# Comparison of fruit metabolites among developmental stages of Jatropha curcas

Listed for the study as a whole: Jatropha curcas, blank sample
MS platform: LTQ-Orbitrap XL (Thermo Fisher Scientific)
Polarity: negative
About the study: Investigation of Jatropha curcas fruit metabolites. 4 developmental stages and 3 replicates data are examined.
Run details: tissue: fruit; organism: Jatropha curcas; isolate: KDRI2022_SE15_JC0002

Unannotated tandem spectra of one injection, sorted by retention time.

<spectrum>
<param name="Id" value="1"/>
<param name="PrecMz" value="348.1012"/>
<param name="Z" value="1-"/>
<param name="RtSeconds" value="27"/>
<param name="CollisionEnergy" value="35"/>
<mz>207.055 304.058</mz>
<intensity>100 82</intensity>
</spectrum>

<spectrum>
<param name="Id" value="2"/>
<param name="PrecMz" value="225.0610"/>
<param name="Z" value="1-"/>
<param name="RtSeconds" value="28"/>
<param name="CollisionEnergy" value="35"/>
<mz>179.103</mz>
<intensity>100</intensity>
</spectrum>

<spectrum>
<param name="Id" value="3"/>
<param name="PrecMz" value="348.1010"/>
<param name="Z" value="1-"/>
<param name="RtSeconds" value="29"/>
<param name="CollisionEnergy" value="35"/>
<mz>207.161 304.019</mz>
<intensity>100 75</intensity>
</spectrum>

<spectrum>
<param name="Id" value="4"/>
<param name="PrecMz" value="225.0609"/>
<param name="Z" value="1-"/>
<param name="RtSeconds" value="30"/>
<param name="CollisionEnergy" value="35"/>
<mz>179.110 207.107</mz>
<intensity>100 5</intensity>
</spectrum>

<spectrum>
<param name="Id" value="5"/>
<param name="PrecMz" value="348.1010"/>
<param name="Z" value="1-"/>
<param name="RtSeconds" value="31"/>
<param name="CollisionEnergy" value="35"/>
<mz>207.047 304.109</mz>
<intensity>100 82</intensity>
</spectrum>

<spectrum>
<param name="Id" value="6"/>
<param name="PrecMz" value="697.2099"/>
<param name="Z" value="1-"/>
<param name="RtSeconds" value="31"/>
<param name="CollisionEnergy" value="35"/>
<mz>207.097 287.965 304.168 348.254 387.037 475.013 494.023 504.006 520.073 538.293 574.905 581.711 593.073 610.943 618.810 638.707 653.062</mz>
<intensity>95 4 100 49 6 4 23 5 7 19 7 9 23 10 16 15 28</intensity>
</spectrum>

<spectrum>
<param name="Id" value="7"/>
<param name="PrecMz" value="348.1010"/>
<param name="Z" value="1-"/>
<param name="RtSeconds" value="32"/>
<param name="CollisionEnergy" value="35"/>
<mz>207.100 304.076</mz>
<intensity>100 82</intensity>
</spectrum>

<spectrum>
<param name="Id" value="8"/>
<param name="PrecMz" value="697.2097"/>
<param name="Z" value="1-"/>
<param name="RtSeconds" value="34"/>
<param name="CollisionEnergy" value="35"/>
<mz>207.145 304.130 347.843 592.941 616.574 618.839 638.668 652.065 652.860 687.683</mz>
<intensity>41 40 100 6 5 11 8 5 6 5</intensity>
</spectrum>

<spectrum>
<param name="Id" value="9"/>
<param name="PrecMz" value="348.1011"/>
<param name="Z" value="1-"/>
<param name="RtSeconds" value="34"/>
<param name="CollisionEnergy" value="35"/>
<mz>207.048 304.075</mz>
<intensity>100 84</intensity>
</spectrum>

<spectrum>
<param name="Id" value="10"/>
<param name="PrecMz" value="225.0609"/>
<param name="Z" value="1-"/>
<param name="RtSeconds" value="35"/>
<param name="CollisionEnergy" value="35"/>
<mz>178.976</mz>
<intensity>100</intensity>
</spectrum>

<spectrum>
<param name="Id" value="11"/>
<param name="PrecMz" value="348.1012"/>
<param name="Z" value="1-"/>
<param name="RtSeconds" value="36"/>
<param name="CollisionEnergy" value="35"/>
<mz>207.079 304.038</mz>
<intensity>100 81</intensity>
</spectrum>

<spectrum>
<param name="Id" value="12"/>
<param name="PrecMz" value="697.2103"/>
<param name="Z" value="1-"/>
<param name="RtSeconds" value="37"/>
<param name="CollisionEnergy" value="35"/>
<mz>207.123 304.045 347.862 538.073 592.857 593.505 650.904 653.129</mz>
<intensity>45 25 100 9 18 5 4 8</intensity>
</spectrum>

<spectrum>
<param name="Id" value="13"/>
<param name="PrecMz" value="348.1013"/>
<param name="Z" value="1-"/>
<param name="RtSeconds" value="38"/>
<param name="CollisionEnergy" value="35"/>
<mz>207.044 304.063</mz>
<intensity>100 78</intensity>
</spectrum>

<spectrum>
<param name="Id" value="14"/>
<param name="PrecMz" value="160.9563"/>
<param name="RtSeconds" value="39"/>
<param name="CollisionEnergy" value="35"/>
<mz>71.087 82.993 84.939 89.023 97.105 98.937 112.914 115.149 117.094 125.082 131.079 143.005</mz>
<intensity>11 9 29 37 36 11 15 6 9 100 100 22</intensity>
</spectrum>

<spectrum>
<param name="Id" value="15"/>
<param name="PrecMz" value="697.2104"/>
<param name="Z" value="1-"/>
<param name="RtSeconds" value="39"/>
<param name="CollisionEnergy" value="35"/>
<mz>207.083 239.990 304.101 347.934 472.027 494.326 593.106 612.337 618.822 650.930 653.332</mz>
<intensity>39 5 67 100 5 6 25 4 11 14 10</intensity>
</spectrum>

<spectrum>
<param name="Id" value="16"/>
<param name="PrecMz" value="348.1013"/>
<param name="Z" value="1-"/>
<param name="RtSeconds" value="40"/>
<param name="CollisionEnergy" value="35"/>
<mz>207.079 304.139</mz>
<intensity>100 84</intensity>
</spectrum>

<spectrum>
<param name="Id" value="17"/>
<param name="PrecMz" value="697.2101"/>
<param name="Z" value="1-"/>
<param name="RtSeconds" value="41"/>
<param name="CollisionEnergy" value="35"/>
<mz>207.130 304.110 347.963 592.877 619.138 638.626 653.053</mz>
<intensity>26 32 100 19 5 6 6</intensity>
</spectrum>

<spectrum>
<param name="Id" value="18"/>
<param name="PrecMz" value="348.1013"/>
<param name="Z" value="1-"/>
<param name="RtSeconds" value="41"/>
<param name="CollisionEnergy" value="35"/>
<mz>207.051 304.137</mz>
<intensity>100 83</intensity>
</spectrum>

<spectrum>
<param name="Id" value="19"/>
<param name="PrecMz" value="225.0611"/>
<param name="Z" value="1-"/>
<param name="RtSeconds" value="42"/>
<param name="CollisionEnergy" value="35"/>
<mz>179.129</mz>
<intensity>100</intensity>
</spectrum>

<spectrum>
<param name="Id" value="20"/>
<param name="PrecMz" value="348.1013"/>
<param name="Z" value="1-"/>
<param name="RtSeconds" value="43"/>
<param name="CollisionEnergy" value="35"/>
<mz>207.047 304.100</mz>
<intensity>100 80</intensity>
</spectrum>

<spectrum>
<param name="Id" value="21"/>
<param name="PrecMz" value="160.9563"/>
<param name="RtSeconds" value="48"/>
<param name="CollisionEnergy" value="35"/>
<mz>83.028 85.039 89.045 96.997 99.125 101.026 113.018 114.880 116.857 125.045 131.086 143.141</mz>
<intensity>9 38 42 47 7 7 16 7 4 91 100 14</intensity>
</spectrum>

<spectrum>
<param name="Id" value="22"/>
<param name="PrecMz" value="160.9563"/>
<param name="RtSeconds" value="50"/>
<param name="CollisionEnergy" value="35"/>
<mz>71.072 73.096 85.081 89.017 97.074 99.069 112.995 114.993 125.077 131.102</mz>
<intensity>12 6 25 21 32 14 13 8 100 77</intensity>
</spectrum>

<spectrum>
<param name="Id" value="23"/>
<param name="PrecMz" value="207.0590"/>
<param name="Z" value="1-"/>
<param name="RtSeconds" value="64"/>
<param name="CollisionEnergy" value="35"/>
<mz>74.109 161.085 163.028 173.148 189.093</mz>
<intensity>35 98 38 100 18</intensity>
</spectrum>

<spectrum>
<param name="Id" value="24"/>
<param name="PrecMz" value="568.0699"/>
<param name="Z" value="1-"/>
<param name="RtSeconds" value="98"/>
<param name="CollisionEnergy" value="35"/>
<mz>207.137 304.213 347.905</mz>
<intensity>32 22 100</intensity>
</spectrum>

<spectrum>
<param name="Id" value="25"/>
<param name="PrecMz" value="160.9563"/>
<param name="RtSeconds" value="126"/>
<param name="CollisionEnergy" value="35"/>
<mz>70.941 85.095 89.034 96.982 99.113 100.984 113.030 117.095 125.059 131.100 143.002</mz>
<intensity>10 24 24 27 10 12 9 7 100 65 16</intensity>
</spectrum>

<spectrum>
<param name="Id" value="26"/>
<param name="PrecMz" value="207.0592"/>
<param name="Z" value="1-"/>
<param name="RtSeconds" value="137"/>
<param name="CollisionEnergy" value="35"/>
<mz>73.976 134.018 161.107 163.083 173.084 189.124</mz>
<intensity>34 4 63 33 100 10</intensity>
</spectrum>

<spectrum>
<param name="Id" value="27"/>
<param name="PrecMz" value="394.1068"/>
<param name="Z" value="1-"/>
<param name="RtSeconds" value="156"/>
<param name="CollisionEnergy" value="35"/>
<mz>207.122 330.898 337.115 348.121 358.003</mz>
<intensity>17 22 19 100 11</intensity>
</spectrum>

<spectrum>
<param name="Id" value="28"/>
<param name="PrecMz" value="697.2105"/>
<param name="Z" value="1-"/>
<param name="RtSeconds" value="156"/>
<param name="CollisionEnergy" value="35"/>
<mz>207.162 304.165 347.887 538.098 582.058 593.153 619.450 638.870</mz>
<intensity>46 29 100 9 11 7 5 8</intensity>
</spectrum>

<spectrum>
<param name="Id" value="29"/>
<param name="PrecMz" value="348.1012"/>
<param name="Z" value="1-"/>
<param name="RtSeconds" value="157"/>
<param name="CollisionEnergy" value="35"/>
<mz>207.068 304.058</mz>
<intensity>100 80</intensity>
</spectrum>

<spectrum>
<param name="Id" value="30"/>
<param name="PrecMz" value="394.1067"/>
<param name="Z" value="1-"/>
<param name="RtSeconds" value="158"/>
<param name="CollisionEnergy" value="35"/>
<mz>219.103 347.726 348.330 349.918</mz>
<intensity>7 100 25 7</intensity>
</spectrum>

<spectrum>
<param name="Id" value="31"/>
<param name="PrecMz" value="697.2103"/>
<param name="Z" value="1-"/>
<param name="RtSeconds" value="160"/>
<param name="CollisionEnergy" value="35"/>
<mz>207.081 304.202 347.095 347.949 593.048 619.082 652.833</mz>
<intensity>40 12 8 100 13 8 5</intensity>
</spectrum>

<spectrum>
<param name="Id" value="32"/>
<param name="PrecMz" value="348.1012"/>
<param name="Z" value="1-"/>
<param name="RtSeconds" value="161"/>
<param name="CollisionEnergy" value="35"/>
<mz>207.063 304.086</mz>
<intensity>100 87</intensity>
</spectrum>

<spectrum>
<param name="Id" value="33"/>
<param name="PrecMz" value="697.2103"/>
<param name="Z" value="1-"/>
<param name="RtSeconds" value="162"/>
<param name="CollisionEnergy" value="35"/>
<mz>207.075 285.803 304.065 347.760 593.049 619.202 652.266 678.513</mz>
<intensity>41 5 45 100 13 8 4 13</intensity>
</spectrum>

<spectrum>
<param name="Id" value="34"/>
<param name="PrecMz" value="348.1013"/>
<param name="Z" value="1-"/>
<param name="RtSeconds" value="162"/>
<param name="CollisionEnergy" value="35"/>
<mz>207.056 304.070</mz>
<intensity>100 81</intensity>
</spectrum>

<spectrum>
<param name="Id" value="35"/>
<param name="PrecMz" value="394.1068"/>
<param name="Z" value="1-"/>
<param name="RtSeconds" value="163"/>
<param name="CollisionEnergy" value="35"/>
<mz>207.254 316.366 323.135 331.187 336.902 347.914</mz>
<intensity>53 14 18 18 19 100</intensity>
</spectrum>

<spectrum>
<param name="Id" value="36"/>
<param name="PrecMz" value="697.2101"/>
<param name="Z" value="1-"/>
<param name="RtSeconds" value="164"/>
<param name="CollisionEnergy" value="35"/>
<mz>206.997 304.084 315.154 347.767 537.983 593.091 618.851 653.440 656.572</mz>
<intensity>71 31 5 100 14 10 12 7 8</intensity>
</spectrum>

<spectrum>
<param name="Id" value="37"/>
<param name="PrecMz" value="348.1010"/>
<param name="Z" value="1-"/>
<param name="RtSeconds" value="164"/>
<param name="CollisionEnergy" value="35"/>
<mz>207.051 304.016</mz>
<intensity>100 86</intensity>
</spectrum>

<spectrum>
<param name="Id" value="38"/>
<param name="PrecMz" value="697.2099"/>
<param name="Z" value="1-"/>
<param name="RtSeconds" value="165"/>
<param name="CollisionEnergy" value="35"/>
<mz>207.169 255.856 304.236 322.952 347.317 348.021 581.593 593.155 619.057 638.848 653.017</mz>
<intensity>49 5 23 5 19 100 9 11 20 7 5</intensity>
</spectrum>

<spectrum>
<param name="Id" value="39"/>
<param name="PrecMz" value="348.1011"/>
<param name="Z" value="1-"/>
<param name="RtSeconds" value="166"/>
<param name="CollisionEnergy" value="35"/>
<mz>207.080 304.050</mz>
<intensity>100 82</intensity>
</spectrum>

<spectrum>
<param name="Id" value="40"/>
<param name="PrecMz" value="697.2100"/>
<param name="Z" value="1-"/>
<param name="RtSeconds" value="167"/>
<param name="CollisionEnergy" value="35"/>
<mz>207.167 304.020 346.974 347.964 389.366 537.880 592.980 618.859 650.786 652.865 678.708</mz>
<intensity>34 23 6 100 6 10 15 10 7 12 4</intensity>
</spectrum>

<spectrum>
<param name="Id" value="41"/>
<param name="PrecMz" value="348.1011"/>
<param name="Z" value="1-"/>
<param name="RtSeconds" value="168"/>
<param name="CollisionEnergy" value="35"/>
<mz>207.077 304.078</mz>
<intensity>100 83</intensity>
</spectrum>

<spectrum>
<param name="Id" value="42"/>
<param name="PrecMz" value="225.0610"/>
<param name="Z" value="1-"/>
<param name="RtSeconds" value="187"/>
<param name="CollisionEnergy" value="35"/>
<mz>178.973</mz>
<intensity>100</intensity>
</spectrum>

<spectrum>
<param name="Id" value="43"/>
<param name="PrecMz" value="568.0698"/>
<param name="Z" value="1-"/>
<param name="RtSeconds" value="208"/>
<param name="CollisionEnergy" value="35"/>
<mz>207.100 304.135 347.244 347.889</mz>
<intensity>50 30 12 100</intensity>
</spectrum>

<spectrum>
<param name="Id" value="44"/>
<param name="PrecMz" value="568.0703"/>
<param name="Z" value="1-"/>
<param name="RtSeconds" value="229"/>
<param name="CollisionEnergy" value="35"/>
<mz>207.051 304.084 347.391 348.038</mz>
<intensity>34 23 20 100</intensity>
</spectrum>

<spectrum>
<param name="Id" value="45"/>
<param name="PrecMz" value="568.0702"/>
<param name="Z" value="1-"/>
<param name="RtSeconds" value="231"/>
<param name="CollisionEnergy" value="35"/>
<mz>207.109 304.017 347.311 347.999</mz>
<intensity>65 33 18 100</intensity>
</spectrum>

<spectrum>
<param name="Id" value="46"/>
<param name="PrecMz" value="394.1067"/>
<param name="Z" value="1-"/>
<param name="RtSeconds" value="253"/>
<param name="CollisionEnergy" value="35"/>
<mz>348.017</mz>
<intensity>100</intensity>
</spectrum>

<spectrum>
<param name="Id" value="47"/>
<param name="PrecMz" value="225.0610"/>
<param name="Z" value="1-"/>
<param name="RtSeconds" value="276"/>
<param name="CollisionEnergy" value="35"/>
<mz>179.088</mz>
<intensity>100</intensity>
</spectrum>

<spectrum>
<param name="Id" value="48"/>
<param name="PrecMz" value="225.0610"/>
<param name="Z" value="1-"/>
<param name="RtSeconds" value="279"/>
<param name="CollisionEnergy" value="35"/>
<mz>179.057</mz>
<intensity>100</intensity>
</spectrum>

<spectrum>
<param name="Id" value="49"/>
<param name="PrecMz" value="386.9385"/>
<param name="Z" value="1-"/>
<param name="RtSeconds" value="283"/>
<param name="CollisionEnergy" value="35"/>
<mz>272.904</mz>
<intensity>100</intensity>
</spectrum>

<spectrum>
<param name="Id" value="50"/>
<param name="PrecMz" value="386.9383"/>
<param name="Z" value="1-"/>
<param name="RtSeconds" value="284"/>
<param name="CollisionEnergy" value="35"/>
<mz>272.962</mz>
<intensity>100</intensity>
</spectrum>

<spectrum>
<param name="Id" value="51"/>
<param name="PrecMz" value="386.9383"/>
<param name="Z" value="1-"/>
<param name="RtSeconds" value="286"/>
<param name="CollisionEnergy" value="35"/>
<mz>272.951</mz>
<intensity>100</intensity>
</spectrum>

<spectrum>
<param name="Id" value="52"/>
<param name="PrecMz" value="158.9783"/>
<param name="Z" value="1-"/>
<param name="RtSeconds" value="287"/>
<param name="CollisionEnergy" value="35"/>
<mz>114.985 130.941</mz>
<intensity>100 7</intensity>
</spectrum>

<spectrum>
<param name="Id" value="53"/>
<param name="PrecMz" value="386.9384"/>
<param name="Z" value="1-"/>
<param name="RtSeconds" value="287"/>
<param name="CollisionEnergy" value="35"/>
<mz>272.916</mz>
<intensity>100</intensity>
</spectrum>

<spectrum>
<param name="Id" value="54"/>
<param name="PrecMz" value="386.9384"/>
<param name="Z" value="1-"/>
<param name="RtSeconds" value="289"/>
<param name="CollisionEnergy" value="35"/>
<mz>272.924</mz>
<intensity>100</intensity>
</spectrum>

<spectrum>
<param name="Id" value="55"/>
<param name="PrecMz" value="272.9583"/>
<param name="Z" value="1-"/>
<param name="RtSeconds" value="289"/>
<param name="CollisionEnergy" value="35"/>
<mz>115.080 116.057 159.015 159.953 229.807</mz>
<intensity>7 6 99 100 43</intensity>
</spectrum>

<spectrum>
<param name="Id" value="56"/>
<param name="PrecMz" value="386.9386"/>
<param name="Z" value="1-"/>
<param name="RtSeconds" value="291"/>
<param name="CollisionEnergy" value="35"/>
<mz>272.901</mz>
<intensity>100</intensity>
</spectrum>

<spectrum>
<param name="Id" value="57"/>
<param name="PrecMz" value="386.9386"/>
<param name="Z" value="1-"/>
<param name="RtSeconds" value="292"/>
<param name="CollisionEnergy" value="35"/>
<mz>272.974</mz>
<intensity>100</intensity>
</spectrum>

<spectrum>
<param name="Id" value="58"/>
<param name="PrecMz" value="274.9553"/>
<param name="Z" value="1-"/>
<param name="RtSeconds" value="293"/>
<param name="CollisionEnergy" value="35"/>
<mz>115.043 117.090 158.995 160.004 160.972 229.965 230.922</mz>
<intensity>7 5 100 41 81 11 35</intensity>
</spectrum>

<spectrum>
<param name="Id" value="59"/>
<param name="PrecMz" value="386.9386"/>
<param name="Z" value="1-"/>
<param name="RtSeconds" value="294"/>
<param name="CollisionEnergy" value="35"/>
<mz>272.895</mz>
<intensity>100</intensity>
</spectrum>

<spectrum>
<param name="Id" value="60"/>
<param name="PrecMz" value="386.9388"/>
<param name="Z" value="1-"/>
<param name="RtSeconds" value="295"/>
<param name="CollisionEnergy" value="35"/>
<mz>272.897</mz>
<intensity>100</intensity>
</spectrum>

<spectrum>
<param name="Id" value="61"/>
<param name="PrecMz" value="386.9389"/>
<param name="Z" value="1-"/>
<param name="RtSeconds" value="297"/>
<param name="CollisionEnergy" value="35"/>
<mz>272.908</mz>
<intensity>100</intensity>
</spectrum>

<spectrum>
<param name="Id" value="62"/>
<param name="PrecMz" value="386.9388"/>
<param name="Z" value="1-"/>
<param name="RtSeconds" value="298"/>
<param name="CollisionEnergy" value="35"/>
<mz>272.927</mz>
<intensity>100</intensity>
</spectrum>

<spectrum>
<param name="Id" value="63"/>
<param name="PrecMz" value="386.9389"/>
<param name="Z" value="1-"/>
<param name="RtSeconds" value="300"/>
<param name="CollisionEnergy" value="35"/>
<mz>272.941</mz>
<intensity>100</intensity>
</spectrum>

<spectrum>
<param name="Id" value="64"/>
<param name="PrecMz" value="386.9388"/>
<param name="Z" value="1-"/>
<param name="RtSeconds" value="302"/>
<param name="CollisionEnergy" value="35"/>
<mz>272.929</mz>
<intensity>100</intensity>
</spectrum>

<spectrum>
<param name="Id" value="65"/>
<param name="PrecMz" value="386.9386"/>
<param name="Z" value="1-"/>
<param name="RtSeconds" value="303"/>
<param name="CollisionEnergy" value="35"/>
<mz>272.952</mz>
<intensity>100</intensity>
</spectrum>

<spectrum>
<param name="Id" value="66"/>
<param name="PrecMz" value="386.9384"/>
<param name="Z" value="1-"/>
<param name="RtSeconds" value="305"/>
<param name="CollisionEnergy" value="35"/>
<mz>272.922</mz>
<intensity>100</intensity>
</spectrum>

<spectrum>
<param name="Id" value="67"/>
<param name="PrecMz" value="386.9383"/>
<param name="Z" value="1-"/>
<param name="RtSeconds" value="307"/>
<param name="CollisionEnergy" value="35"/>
<mz>272.880</mz>
<intensity>100</intensity>
</spectrum>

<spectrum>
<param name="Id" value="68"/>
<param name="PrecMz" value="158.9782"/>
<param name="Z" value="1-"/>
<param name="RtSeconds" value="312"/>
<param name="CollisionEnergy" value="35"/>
<mz>115.035 131.072</mz>
<intensity>100 7</intensity>
</spectrum>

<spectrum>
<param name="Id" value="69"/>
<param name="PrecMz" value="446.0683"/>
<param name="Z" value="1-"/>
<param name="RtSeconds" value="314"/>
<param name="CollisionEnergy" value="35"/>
<mz>162.832 166.157 222.247 332.846 348.018 386.181 389.122 399.854 400.966 422.954</mz>
<intensity>100 28 25 41 31 89 82 89 54 72</intensity>
</spectrum>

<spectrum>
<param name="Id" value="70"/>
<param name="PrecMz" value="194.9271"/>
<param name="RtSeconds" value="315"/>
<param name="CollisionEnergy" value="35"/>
<mz>96.953</mz>
<intensity>100</intensity>
</spectrum>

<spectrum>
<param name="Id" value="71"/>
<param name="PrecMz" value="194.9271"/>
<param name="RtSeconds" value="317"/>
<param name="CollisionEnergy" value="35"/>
<mz>96.934</mz>
<intensity>100</intensity>
</spectrum>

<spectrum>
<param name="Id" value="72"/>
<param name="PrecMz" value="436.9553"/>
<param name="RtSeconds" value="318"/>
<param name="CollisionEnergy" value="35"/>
<mz>338.961</mz>
<intensity>100</intensity>
</spectrum>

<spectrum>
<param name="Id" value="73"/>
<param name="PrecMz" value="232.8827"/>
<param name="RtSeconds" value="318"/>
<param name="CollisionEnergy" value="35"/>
<mz>96.935</mz>
<intensity>100</intensity>
</spectrum>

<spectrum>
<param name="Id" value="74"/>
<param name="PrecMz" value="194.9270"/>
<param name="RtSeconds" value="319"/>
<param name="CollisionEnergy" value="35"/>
<mz>96.940</mz>
<intensity>100</intensity>
</spectrum>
